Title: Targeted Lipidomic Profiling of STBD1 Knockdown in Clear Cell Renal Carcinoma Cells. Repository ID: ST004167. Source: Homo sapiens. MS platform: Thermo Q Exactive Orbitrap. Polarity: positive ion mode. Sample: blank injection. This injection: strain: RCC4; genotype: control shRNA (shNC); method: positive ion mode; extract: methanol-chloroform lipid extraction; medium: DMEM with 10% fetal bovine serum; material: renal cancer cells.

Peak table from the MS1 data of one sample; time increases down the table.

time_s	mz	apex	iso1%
1078	650.7180	1.3e5	49
1080	599.6352	7.9e4	72
1081	307.1903	1.8e4	-
1083	664.7333	9.0e4	45
1086	1075.0373	6.9e4	-
1088	678.7495	1.3e5	52
1088	692.7651	1.1e5	62
1093	706.7806	3.7e4	55
1096	321.3153	2.0e4	-
1098	591.6376	1.1e5	93
1098	720.7961	9.9e4	56
1098	734.8119	5.2e4	57
1098	314.7794	2.4e4	-
1098	310.3104	1.9e4	-
1101	223.8840	1.9e4	-
1105	374.7352	2.2e4	-
1106	268.2272	1.8e4	-
1108	762.8435	4.5e4	48
1108	776.8587	2.9e4	58
1108	457.7160	2.3e4	-
1110	256.8206	6.8e4	-
1110	475.2983	2.4e4	-
1111	210.0796	1.8e4	-
1113	336.3260	3.1e4	-
1113	316.7766	1.9e4	-
1115	283.8397	3.9e4	-
1116	818.9061	1.9e4	-
1118	804.8903	2.2e4	-
1120	225.1848	2.4e4	-
1120	562.4027	2.4e4	-
1120	432.6941	2.1e4	-
1121	672.5256	2.7e4	-
1123	225.2091	2.8e4	-
1123	489.3045	1.7e4	-
1124	239.2248	8.3e4	12
1124	399.7572	2.3e4	-
1128	430.6970	2.2e4	-
1129	576.4184	4.2e4	-
1129	372.7382	2.4e4	-
1138	258.8178	3.4e4	-
1139	213.1849	1.7e4	-
1141	577.4219	1.8e4	-
1142	469.4048	2.6e4	-
1144	254.8236	5.7e4	-
1144	281.8427	3.9e4	-
1144	615.4876	3.1e4	-
1144	201.1122	1.7e4	-
1154	341.7984	1.8e4	-
1159	217.0447	2.6e4	-
1164	718.7678	6.7e4	92
1164	1436.5282	4.0e4	81
1164	241.2219	3.5e4	-
1167	229.1084	2.7e4	-
1169	513.4195	3.3e4	-
1169	354.2702	1.8e4	-
1170	343.2480	2.0e4	-
1174	269.1747	1.7e4	-
1175	233.9128	1.8e4	-
1179	432.2807	1.7e4	-
1182	382.3013	3.0e4	-
1190	382.7669	1.9e4	-
1190	313.2009	1.7e4	-
1192	585.4774	2.2e4	-
1193	381.2977	1.2e5	-
1193	206.8940	5.1e4	-
1203	228.1050	1.8e5	-
1205	644.4947	3.5e4	-
1205	332.8400	2.1e4	-
1205	460.7833	1.9e4	-
1206	442.4007	3.7e4	-
1206	688.5211	1.9e4	-
1208	353.2665	8.3e4	-
1208	266.8495	2.8e4	-
1208	344.8658	2.7e4	-
1208	392.7956	2.7e4	-
1208	217.1066	1.9e4	-
1208	736.5432	1.9e4	-
1210	400.8275	3.4e4	-
1210	590.4271	2.0e4	-
1211	334.8371	1.8e4	-
1213	658.5104	4.9e4	-
1214	264.8524	2.7e4	-
1214	390.7986	2.3e4	-
1216	686.4398	2.2e4	-
1218	272.9697	1.5e5	-
1218	208.8910	3.3e4	-
1218	350.2668	2.9e4	-
1218	291.8715	2.1e4	-
1218	262.0503	2.0e4	-
1218	601.4720	2.0e4	-
1218	310.9255	2.0e4	-
1218	210.1852	1.7e4	-
1219	338.0926	3.3e5	8
1219	250.9878	1.7e5	-
1219	324.0770	2.6e4	-
1219	335.9783	2.3e4	-
1219	468.8151	1.9e4	-
1219	335.8689	1.9e4	-
1221	413.2665	5.8e4	29
1221	402.8246	3.6e4	-
1221	277.9102	3.6e4	-
1221	410.1616	3.0e4	-
1223	473.2652	1.8e5	27
1223	459.2493	4.8e4	30
1223	265.0035	3.6e4	-
1223	467.2450	3.5e4	-
1223	309.0408	3.3e4	-
1224	425.1976	2.0e5	17
1224	218.9197	7.4e4	-
1224	469.2242	3.3e4	-
1224	485.2014	2.2e4	-
1224	274.8812	1.8e4	-
1226	216.9227	2.1e5	-
1226	437.1939	1.0e5	32
1226	410.8565	6.5e4	-
1226	412.8534	5.0e4	-
1226	455.2084	5.0e4	-
1226	243.9417	4.7e4	-
1226	685.4362	4.4e4	-
1226	342.8688	3.7e4	-
1226	345.8976	3.3e4	-
1226	304.2999	3.2e4	-
1226	422.3034	2.7e4	-
1226	411.1820	2.5e4	-
1226	672.7779	2.0e4	-
1226	604.7903	2.0e4	-
1227	352.8976	1.7e5	-
1227	295.9567	7.0e4	-
1227	422.8821	5.7e4	-
1227	614.8190	4.4e4	-
1227	546.8316	4.2e4	-
1227	886.7703	3.8e4	-
1227	682.8063	3.8e4	-
1227	256.2998	3.4e4	-
1227	490.8701	3.1e4	-
1227	684.8035	3.1e4	-
1227	478.8439	2.9e4	-
1227	437.8754	2.7e4	-
1227	818.7838	2.6e4	-
1227	617.8481	2.4e4	-
1227	413.8854	1.9e4	-
1227	505.8628	1.9e4	-
1227	369.2991	1.8e4	-
1229	803.7827	3.6e5	52
1229	885.8590	3.5e5	68
1229	494.0254	3.4e5	66
1229	750.7564	2.7e5	54
1229	564.4710	2.2e5	-
1229	679.7193	2.1e5	51
1229	987.0431	2.1e5	63
1229	833.8296	2.1e5	60
1229	825.7657	1.8e5	-
1229	420.8852	1.8e5	-
1229	402.3950	1.7e5	-
1229	965.8028	1.5e5	-
1229	819.7774	1.5e5	64
1229	402.4132	1.5e5	-
1229	732.7457	1.4e5	-
1229	803.8192	1.4e5	-
1229	836.8292	1.4e5	-
1229	624.8478	1.4e5	-
1229	488.8728	1.3e5	-
1229	692.8349	1.2e5	-
1229	877.8570	1.1e5	-
1229	1058.0799	1.1e5	-
1229	556.8603	1.0e5	-
1229	365.1056	8.7e4	-
1229	787.7881	8.3e4	-
1229	551.5027	8.2e4	-
1229	242.9254	8.0e4	-
1229	807.8132	6.6e4	-
1229	354.8945	6.1e4	-
1229	571.4615	5.7e4	-
1229	381.8998	5.5e4	-
1229	750.7930	5.3e4	-
1229	447.9044	5.2e4	-
1229	558.8577	4.1e4	-
1229	242.1206	3.8e4	-
1229	310.0085	3.4e4	-
1229	465.4531	3.2e4	-
1229	1022.7429	3.0e4	-
1229	514.8759	2.9e4	-
1229	954.7573	2.9e4	-
1229	257.1746	2.8e4	-
1229	477.3802	2.7e4	-
1229	719.8542	2.6e4	-
1229	284.9100	2.4e4	-
1229	328.3211	2.3e4	-
1229	981.7780	1.8e4	-
1231	537.5219	3.2e5	25
1231	446.8878	6.3e4	-
1231	378.9004	5.5e4	-
1231	968.7977	5.4e4	-
1231	492.8848	4.5e4	-
1231	628.8598	4.5e4	-
1231	626.8451	4.3e4	-
1231	694.8324	3.9e4	-
1231	650.8507	3.7e4	-
1231	830.8074	3.6e4	-
1231	399.3084	3.6e4	-
